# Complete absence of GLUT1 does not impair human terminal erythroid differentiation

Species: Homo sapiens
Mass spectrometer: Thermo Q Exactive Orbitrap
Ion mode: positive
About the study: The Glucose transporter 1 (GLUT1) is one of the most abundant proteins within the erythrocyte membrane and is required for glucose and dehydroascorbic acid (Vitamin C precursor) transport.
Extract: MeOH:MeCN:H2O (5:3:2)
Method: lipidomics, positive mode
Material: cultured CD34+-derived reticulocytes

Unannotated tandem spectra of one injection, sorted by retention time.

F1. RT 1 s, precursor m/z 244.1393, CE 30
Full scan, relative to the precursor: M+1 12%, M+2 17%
67.951 3
92.104 5
101.009 30
119.019 100
124.025 8
137.029 29
142.035 70
143.056 6
146.991 4
160.046 19
161.030 4
161.045 5
161.066 94
179.040 6
179.076 48
184.082 9

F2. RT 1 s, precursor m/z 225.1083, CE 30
101.009 25
101.950 4
119.019 74
124.024 20
137.029 18
142.035 100
160.045 20
161.066 36
165.051 3
179.076 20
184.081 3

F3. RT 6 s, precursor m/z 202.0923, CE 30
102.092 47
119.019 100
134.016 32
137.030 34
142.035 95
160.046 98

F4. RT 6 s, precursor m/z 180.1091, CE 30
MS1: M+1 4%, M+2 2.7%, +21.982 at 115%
57.796 14
59.061 100
69.964 13
72.500 14
73.155 15
73.810 15
74.761 15
120.725 17
130.245 16
174.561 21

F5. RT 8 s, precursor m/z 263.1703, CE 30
55.030 9
87.940 12
89.972 11
92.103 12
101.009 20
116.071 26
119.019 87
127.128 14
137.030 27
161.066 100
179.039 13
179.076 43

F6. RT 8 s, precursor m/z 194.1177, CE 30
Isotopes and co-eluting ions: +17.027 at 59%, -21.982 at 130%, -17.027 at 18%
58.066 19
61.893 13
82.038 15
92.103 17
135.044 28
194.117 100

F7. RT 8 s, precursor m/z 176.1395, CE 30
92.102 21
98.976 35
116.972 100
116.986 29
118.086 69
121.055 20
131.996 42
144.971 25
152.968 27

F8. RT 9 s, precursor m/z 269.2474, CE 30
63.056 70
69.070 82
95.086 100
184.150 94
233.831 90
269.245 97

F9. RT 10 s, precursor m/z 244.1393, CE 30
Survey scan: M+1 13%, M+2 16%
62.921 4
73.888 4
101.009 24
101.950 9
117.006 4
119.019 100
124.024 7
137.029 29
142.035 70
151.972 5
160.045 13
161.029 5
161.066 98
165.182 4
179.040 9
179.076 51
184.081 6
190.176 5

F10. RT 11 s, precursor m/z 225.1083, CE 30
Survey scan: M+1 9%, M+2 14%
92.105 3
101.009 22
119.019 62
124.024 11
137.030 19
142.035 100
160.046 26
161.066 35
179.076 22
184.082 6

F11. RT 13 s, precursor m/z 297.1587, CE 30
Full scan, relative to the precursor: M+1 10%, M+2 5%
59.061 100
239.105 29

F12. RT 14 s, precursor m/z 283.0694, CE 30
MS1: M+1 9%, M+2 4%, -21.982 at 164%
80.949 1
152.960 1
164.930 2
239.043 1
283.069 100

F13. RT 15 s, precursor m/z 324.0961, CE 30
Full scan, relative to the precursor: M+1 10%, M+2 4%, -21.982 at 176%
283.070 100

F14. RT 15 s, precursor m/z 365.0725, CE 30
80.948 6
82.946 11
104.993 10
112.896 4
114.893 3
191.040 15
283.069 100

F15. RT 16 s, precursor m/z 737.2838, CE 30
70.055 16
92.101 22
96.922 24
98.919 26
112.896 100
113.910 18
114.893 39
118.993 21
185.789 21
186.995 26
236.888 19
283.069 37
299.044 84
491.973 23

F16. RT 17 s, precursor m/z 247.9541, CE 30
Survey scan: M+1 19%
80.949 6
82.946 100
92.101 4
104.993 32
105.996 30
164.930 7

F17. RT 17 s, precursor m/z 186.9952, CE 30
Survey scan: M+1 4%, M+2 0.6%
104.993 100

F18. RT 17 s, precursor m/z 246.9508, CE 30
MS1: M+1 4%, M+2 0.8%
82.946 100
104.993 66
164.930 11
186.912 8

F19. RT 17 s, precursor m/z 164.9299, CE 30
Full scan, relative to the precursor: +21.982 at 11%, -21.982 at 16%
62.983 22
82.946 8
104.993 4
164.930 100

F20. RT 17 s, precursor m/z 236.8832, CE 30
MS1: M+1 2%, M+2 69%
96.922 100

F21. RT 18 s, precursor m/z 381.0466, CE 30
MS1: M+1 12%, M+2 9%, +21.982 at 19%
98.919 4
283.069 4
299.043 100

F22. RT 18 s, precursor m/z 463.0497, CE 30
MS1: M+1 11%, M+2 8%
96.922 5
98.919 10
135.002 3
283.070 7
299.044 100

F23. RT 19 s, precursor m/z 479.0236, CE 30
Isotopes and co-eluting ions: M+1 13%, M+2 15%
80.948 4
92.102 4
96.922 4
98.920 9
104.993 5
112.896 19
114.893 33
116.891 4
150.058 3
150.977 10
180.903 3
202.886 3
243.030 3
244.871 4
260.845 5
262.843 5
276.819 5
278.815 6
299.044 100
301.042 4
301.888 3
315.017 63
336.771 4
435.409 3

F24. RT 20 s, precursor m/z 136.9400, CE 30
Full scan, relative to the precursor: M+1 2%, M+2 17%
61.421 62
92.103 100
111.499 64
116.355 61
136.940 71

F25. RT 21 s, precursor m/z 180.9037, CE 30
61.892 1
62.982 2
92.103 1
94.930 2
98.919 4
98.976 4
116.986 4
120.966 1
121.102 1
133.088 1
134.996 1
140.104 1
180.904 100

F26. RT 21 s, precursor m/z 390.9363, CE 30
57.071 7
62.982 9
92.100 13
92.106 20
103.957 7
105.010 7
112.896 9
128.954 12
144.927 100
144.985 11
149.023 48
149.064 7
158.173 8
164.930 12
191.041 11
212.850 9

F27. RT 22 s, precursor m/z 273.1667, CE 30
50.957 13
58.894 14
92.101 17
96.922 35
98.919 20
114.893 43
116.891 18
191.040 95
191.077 28
235.921 19
246.048 17
273.167 100

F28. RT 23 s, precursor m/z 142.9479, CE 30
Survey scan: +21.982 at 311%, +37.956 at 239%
82.946 6
84.040 3
92.102 4
97.101 5
102.128 3
124.938 100
142.948 78

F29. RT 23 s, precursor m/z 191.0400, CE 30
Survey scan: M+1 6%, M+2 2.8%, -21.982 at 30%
93.952 2
149.023 18
173.029 15
191.040 100

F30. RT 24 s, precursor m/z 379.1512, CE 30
92.102 42
119.940 50
221.784 49
320.161 100
